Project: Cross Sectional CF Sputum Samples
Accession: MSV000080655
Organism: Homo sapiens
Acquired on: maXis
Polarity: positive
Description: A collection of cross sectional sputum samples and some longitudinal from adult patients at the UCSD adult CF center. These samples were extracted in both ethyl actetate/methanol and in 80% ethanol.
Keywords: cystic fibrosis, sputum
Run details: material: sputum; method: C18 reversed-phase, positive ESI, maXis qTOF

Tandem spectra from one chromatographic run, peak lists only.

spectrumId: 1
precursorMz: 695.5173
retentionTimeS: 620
mass: [135.045,216.919,274.141,284.125,302.139,302.217,320.148,321.154,376.217,394.209,416.204,465.227,493.347,693.480]
intensity: [15,14,18,14,40,16,100,43,15,16,14,16,18,23]

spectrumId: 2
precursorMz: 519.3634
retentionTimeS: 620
mass: [90.977,161.098,163.072,174.099,176.064,205.099,250.179,270.278,337.051,405.498,407.239,465.245,517.275,519.365]
intensity: [13,13,13,14,14,14,13,15,13,15,33,15,19,100]

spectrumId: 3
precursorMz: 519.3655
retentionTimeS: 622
mass: [135.004,153.052,160.035,216.924,295.112,332.081,374.181,407.239,408.237,432.312,463.323,465.015,465.245,519.364]
intensity: [5,5,5,8,8,5,5,45,15,5,5,6,8,100]

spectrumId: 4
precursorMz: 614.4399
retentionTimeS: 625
mass: [148.117,150.061,158.961,199.095,205.103,223.068,227.160,372.169,390.191,391.182,502.315,553.372,612.442,614.439]
intensity: [10,11,10,11,10,11,10,19,17,20,37,12,15,100]

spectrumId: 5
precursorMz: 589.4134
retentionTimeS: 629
mass: [95.084,104.107,133.107,206.894,221.130,226.941,238.912,244.226,281.976,302.038,309.330,329.168,465.212,587.547]
intensity: [13,16,13,13,15,14,13,14,15,13,12,13,12,100]

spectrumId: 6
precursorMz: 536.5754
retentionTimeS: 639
mass: [80.947,102.090,112.844,132.983,168.036,175.037,176.065,234.953,282.286,284.295,285.292,342.331,372.813,536.575]
intensity: [6,3,4,4,4,3,3,3,6,15,7,3,3,100]

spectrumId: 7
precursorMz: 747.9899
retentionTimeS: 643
mass: [133.086,146.094,184.075,188.107,210.115,293.133,342.868,361.279,362.282,390.278,513.391,557.416,564.410,744.577]
intensity: [20,16,100,17,21,26,18,23,21,24,46,16,17,18]

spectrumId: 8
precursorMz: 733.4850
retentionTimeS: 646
mass: [48.910,175.956,176.070,184.073,185.076,207.103,248.009,266.145,270.083,279.083,297.098,339.281,731.508,733.482]
intensity: [14,16,14,100,34,15,15,15,15,26,35,20,16,89]

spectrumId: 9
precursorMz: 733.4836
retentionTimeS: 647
mass: [89.057,182.898,184.073,240.093,279.091,297.099,302.985,357.919,461.361,475.876,477.321,673.462,674.469,733.485]
intensity: [13,12,100,15,15,25,12,14,12,12,14,17,18,82]

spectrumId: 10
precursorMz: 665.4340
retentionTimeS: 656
mass: [167.043,226.950,311.297,327.253,349.245,355.287,377.258,439.193,521.380,521.448,521.463,522.379,662.480,663.487]
intensity: [60,24,19,24,25,30,35,22,100,26,23,45,25,23]

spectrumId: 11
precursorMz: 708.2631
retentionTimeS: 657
mass: [100.121,215.019,278.191,287.267,496.260,647.469,651.211,663.455,667.236,668.239,669.231,670.239,685.241,705.513]
intensity: [14,13,17,11,11,22,13,13,100,45,87,35,12,18]

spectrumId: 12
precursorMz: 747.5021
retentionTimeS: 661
mass: [99.085,184.073,226.950,251.092,269.103,464.222,667.234,687.467,688.501,708.255,743.535,744.538,745.533,747.500]
intensity: [11,55,19,22,19,12,11,12,11,12,15,17,11,100]

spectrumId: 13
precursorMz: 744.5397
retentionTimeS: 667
mass: [110.115,123.117,184.076,185.196,208.892,216.148,251.092,269.100,270.104,311.298,604.547,635.377,687.479,744.538]
intensity: [15,16,85,16,15,15,16,100,20,15,17,22,23,64]

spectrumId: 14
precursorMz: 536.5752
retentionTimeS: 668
mass: [95.090,96.920,160.038,178.898,206.897,216.922,218.925,254.281,282.278,284.298,284.347,285.294,340.296,536.573]
intensity: [9,6,6,6,6,11,6,6,6,11,6,9,6,100]

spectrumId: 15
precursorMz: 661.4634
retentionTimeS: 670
mass: [165.073,195.095,216.927,218.916,225.074,226.082,226.958,321.908,377.188,449.909,549.339,601.423,659.510,661.461]
intensity: [18,18,27,17,73,19,20,17,24,17,20,19,19,100]

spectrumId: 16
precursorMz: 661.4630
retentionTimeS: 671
mass: [117.087,147.066,154.882,189.061,191.904,207.066,225.077,335.018,437.216,549.336,602.461,658.502,659.508,661.466]
intensity: [9,9,9,14,8,21,28,8,9,39,13,13,9,100]

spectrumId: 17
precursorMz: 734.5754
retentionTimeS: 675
mass: [144.035,162.998,184.073,185.082,186.993,271.146,295.109,295.971,345.179,351.058,363.934,407.186,421.840,560.958]
intensity: [13,16,100,20,12,12,13,13,21,13,15,13,12,12]

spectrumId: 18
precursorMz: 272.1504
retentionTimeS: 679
mass: [91.065,105.017,107.062,124.089,148.086,159.086,162.134,172.086,173.073,185.106,189.115,230.140,231.121,231.163]
intensity: [15,16,20,14,57,12,14,36,14,12,13,100,12,18]

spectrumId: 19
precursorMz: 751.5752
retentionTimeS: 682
mass: [80.948,184.072,274.143,284.136,320.152,320.209,321.151,326.896,338.161,339.915,361.267,385.876,526.932,748.504]
intensity: [20,20,25,15,100,18,25,15,26,15,25,15,15,19]

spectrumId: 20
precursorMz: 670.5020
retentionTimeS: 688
mass: [105.005,158.973,233.025,242.858,252.872,334.120,348.957,351.241,429.284,446.258,512.950,558.377,648.026,670.501]
intensity: [11,12,10,9,10,12,10,11,10,17,12,21,11,100]

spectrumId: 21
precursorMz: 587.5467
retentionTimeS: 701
mass: [89.063,124.082,135.003,216.925,233.027,268.113,288.157,295.198,408.000,452.205,457.364,474.314,529.426,587.547]
intensity: [12,11,24,10,10,13,9,10,9,9,10,14,9,100]

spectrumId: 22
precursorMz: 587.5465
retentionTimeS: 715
mass: [95.105,162.051,163.006,175.116,176.064,216.921,226.955,229.136,449.229,459.327,473.957,475.191,486.331,587.549]
intensity: [4,5,3,3,9,5,4,3,5,4,4,4,3,100]

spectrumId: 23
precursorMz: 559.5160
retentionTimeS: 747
mass: [90.978,166.099,187.042,216.922,218.919,226.950,253.929,264.849,266.791,300.324,450.846,502.210,542.849,559.516]
intensity: [14,16,32,27,20,18,17,14,15,14,18,15,18,100]

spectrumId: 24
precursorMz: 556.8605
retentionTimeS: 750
mass: [78.873,90.980,107.967,162.046,175.037,190.020,196.858,216.924,218.922,223.077,227.004,228.868,327.357,336.957]
intensity: [65,73,62,65,63,65,85,100,71,63,66,65,62,62]

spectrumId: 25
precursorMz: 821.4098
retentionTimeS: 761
mass: [88.868,160.091,162.104,184.083,215.147,227.241,417.950,475.152,685.436,686.437,687.430,703.454,703.567,756.544]
intensity: [11,13,11,10,11,11,11,10,100,57,24,10,11,15]

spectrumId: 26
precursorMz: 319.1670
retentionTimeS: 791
mass: [184.892,212.103,212.928,213.114,214.117,236.107,237.117,239.115,241.123,249.112,277.151,278.141,279.142,319.166]
intensity: [22,25,11,78,21,23,13,12,12,12,19,16,14,100]

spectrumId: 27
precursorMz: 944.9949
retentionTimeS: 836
mass: [112.048,259.134,335.323,421.220,520.005,586.867,621.086,644.810,675.076,684.759,696.744,837.758,856.486,944.996]
intensity: [46,31,45,32,29,31,47,29,34,28,28,29,28,100]
